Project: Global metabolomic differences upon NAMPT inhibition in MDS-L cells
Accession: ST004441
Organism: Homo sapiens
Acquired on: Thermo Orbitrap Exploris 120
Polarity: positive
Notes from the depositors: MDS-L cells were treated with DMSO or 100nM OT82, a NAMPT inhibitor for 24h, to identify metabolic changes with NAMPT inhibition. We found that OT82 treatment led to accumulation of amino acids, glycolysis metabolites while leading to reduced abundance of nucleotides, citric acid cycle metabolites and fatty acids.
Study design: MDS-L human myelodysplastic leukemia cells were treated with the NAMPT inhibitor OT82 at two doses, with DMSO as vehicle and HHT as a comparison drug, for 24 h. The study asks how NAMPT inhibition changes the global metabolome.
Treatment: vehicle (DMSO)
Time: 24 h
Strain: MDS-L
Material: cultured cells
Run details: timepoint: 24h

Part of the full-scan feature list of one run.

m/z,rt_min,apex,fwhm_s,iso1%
328.357,2.22,1.9e5,2,-
205.017,2.22,1.8e5,17,-
158.096,2.22,1.3e5,106,-
372.882,2.22,1.1e5,12,-
180.990,2.22,8.4e4,7,-
343.787,2.22,8.3e4,1,-
725.557,2.22,7.1e4,7,-
458.254,2.22,6.7e4,2,-
282.142,2.22,6.4e4,2,-
459.329,2.22,6.0e4,4,-
138.995,2.22,4.3e4,6,-
451.209,2.22,1.6e5,1,-
186.981,2.22,9.4e4,9,-
278.209,2.22,9.3e4,1,-
132.531,2.22,8.9e4,6,-
199.180,2.22,7.1e4,8,-
256.227,2.22,6.7e4,2,-
135.003,2.22,4.1e4,4,-
544.406,2.22,3.8e4,2,-
110.522,2.23,4.6e5,8,-
346.347,2.23,1.6e5,2,-
90.008,2.23,7.7e4,5,-
131.904,2.23,7.7e4,5,-
141.983,2.23,4.3e4,5,-
174.953,2.23,2.9e4,4,-
281.295,2.23,2.7e4,2,-
183.080,2.23,1.4e5,2,-
500.380,2.23,1.1e5,1,-
430.259,2.23,8.8e4,2,-
77.999,2.23,7.0e4,1,-
168.919,2.23,6.1e4,2,-
535.288,2.23,5.3e4,2,-
552.285,2.23,4.9e4,2,-
542.427,2.23,4.7e4,2,-
452.359,2.23,3.7e4,3,-
175.131,2.23,2.9e4,7,-
140.996,2.23,2.7e4,8,-
394.353,2.23,2.7e4,3,-
358.347,2.24,2.0e5,2,22
832.583,2.24,4.7e4,3,-
